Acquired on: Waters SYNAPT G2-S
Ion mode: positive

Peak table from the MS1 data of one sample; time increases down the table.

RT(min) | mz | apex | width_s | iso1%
12.93 | 687.280 | 6.7e2 | 5 | -
12.93 | 241.267 | 6.7e2 | 3 | -
12.93 | 272.090 | 6.6e2 | 9 | -
12.93 | 260.089 | 5.1e2 | 14 | -
12.93 | 518.164 | 8.1e2 | 6 | -
12.93 | 611.306 | 7.3e2 | 7 | -
12.93 | 745.339 | 7.0e2 | 13 | -
12.93 | 566.916 | 6.3e2 | 8 | -
12.93 | 702.306 | 5.4e2 | 11 | -
12.93 | 433.174 | 5.0e2 | 7 | -
12.93 | 455.137 | 5.3e2 | 29 | -
12.93 | 374.335 | 5.3e2 | 5 | -
12.93 | 574.232 | 4.9e2 | 5 | -
12.94 | 420.101 | 6.6e2 | 8 | -
12.94 | 611.172 | 6.1e2 | 22 | -
12.94 | 472.161 | 5.3e2 | 6 | -
12.94 | 507.238 | 5.3e2 | 9 | -
12.94 | 475.162 | 5.3e2 | 4 | -
12.94 | 490.153 | 5.3e2 | 4 | -
12.94 | 519.163 | 5.1e2 | 18 | -
12.94 | 450.168 | 4.9e2 | 3 | -
12.94 | 757.269 | 7.4e2 | 16 | -
12.94 | 538.261 | 5.5e2 | 17 | -
12.94 | 595.250 | 5.4e2 | 9 | -
12.95 | 670.259 | 9.8e2 | 19 | -
12.95 | 329.097 | 7.1e2 | 3 | -
12.95 | 462.196 | 6.3e2 | 2 | -
12.95 | 578.248 | 5.3e2 | 11 | -
12.96 | 730.263 | 5.8e2 | 10 | -
12.97 | 564.257 | 1.1e3 | 9 | -
12.97 | 254.116 | 5.6e2 | 48 | -
12.97 | 374.140 | 5.3e2 | 9 | -
12.98 | 687.291 | 5.6e2 | 6 | -
12.98 | 431.157 | 5.6e2 | 8 | -
12.99 | 329.104 | 9.6e2 | 6 | -
12.99 | 671.260 | 6.1e2 | 30 | -
12.99 | 621.281 | 5.9e2 | 10 | -
13.01 | 480.214 | 8.9e2 | 7 | -
13.01 | 111.090 | 6.6e2 | 7 | -
13.01 | 128.069 | 5.4e2 | 8 | -
13.01 | 139.120 | 4.9e2 | 6 | -
13.03 | 540.918 | 7.0e2 | 10 | 48
13.03 | 670.252 | 6.5e2 | 8 | -
13.04 | 649.276 | 4.9e2 | 4 | -
13.06 | 566.910 | 8.9e2 | 7 | 46
13.06 | 741.293 | 8.6e2 | 24 | 53
13.06 | 638.309 | 5.9e2 | 13 | -
13.06 | 455.138 | 5.8e2 | 12 | -
13.06 | 373.955 | 5.0e2 | 5 | -
13.06 | 523.892 | 4.9e2 | 7 | -
13.07 | 510.247 | 9.4e2 | 6 | -
13.07 | 428.026 | 9.3e2 | 6 | -
13.07 | 545.214 | 8.5e2 | 8 | -
13.07 | 528.886 | 6.9e2 | 6 | -
13.07 | 418.162 | 6.8e2 | 8 | -
13.07 | 564.924 | 5.6e2 | 2 | -
13.07 | 404.128 | 5.6e2 | 19 | -
13.07 | 545.910 | 5.4e2 | 8 | -
13.07 | 687.282 | 5.1e2 | 19 | -
13.07 | 518.167 | 7.4e2 | 16 | -
13.07 | 230.244 | 7.0e2 | 5 | -
13.07 | 646.818 | 6.0e2 | 7 | -
13.07 | 602.290 | 5.2e2 | 7 | -
13.08 | 560.220 | 7.6e2 | 2 | -
13.08 | 363.154 | 7.3e2 | 5 | -
13.08 | 489.180 | 7.3e2 | 4 | -
13.08 | 595.254 | 6.8e2 | 3 | -
13.08 | 503.202 | 5.2e2 | 8 | -
13.08 | 328.115 | 5.1e2 | 17 | -
13.08 | 603.262 | 1.0e3 | 5 | -
13.08 | 511.234 | 5.5e2 | 11 | -
13.09 | 486.181 | 7.6e2 | 25 | -
13.09 | 709.343 | 6.3e2 | 12 | -
13.09 | 295.124 | 6.3e2 | 13 | -
13.09 | 681.835 | 6.1e2 | 3 | -
13.09 | 745.346 | 5.9e2 | 10 | -
13.09 | 627.282 | 5.5e2 | 2 | -
13.09 | 907.242 | 5.4e2 | 26 | -
13.10 | 428.029 | 6.9e2 | 5 | -
13.10 | 304.079 | 6.6e2 | 28 | -
13.10 | 361.135 | 6.5e2 | 12 | -
13.10 | 412.209 | 5.7e2 | 7 | -
13.10 | 561.186 | 5.7e2 | 6 | -
13.10 | 330.093 | 5.3e2 | 3 | -
13.10 | 560.934 | 5.2e2 | 5 | -
13.10 | 719.316 | 4.9e2 | 14 | -
13.10 | 564.935 | 4.9e2 | 7 | -
13.10 | 296.289 | 4.9e2 | 38 | -
13.11 | 812.334 | 5.9e2 | 6 | -
13.11 | 434.185 | 5.1e2 | 14 | -
13.11 | 786.334 | 5.0e2 | 12 | -
13.11 | 462.182 | 8.8e2 | 17 | -
13.11 | 494.226 | 6.0e2 | 12 | -
13.11 | 561.937 | 5.6e2 | 17 | -
13.11 | 565.259 | 5.6e2 | 4 | -
13.12 | 533.233 | 7.2e2 | 12 | -
13.12 | 303.083 | 5.6e2 | 22 | -
13.12 | 772.331 | 5.5e2 | 13 | -
13.12 | 187.141 | 5.0e2 | 5 | -
13.13 | 674.295 | 8.8e2 | 2 | -
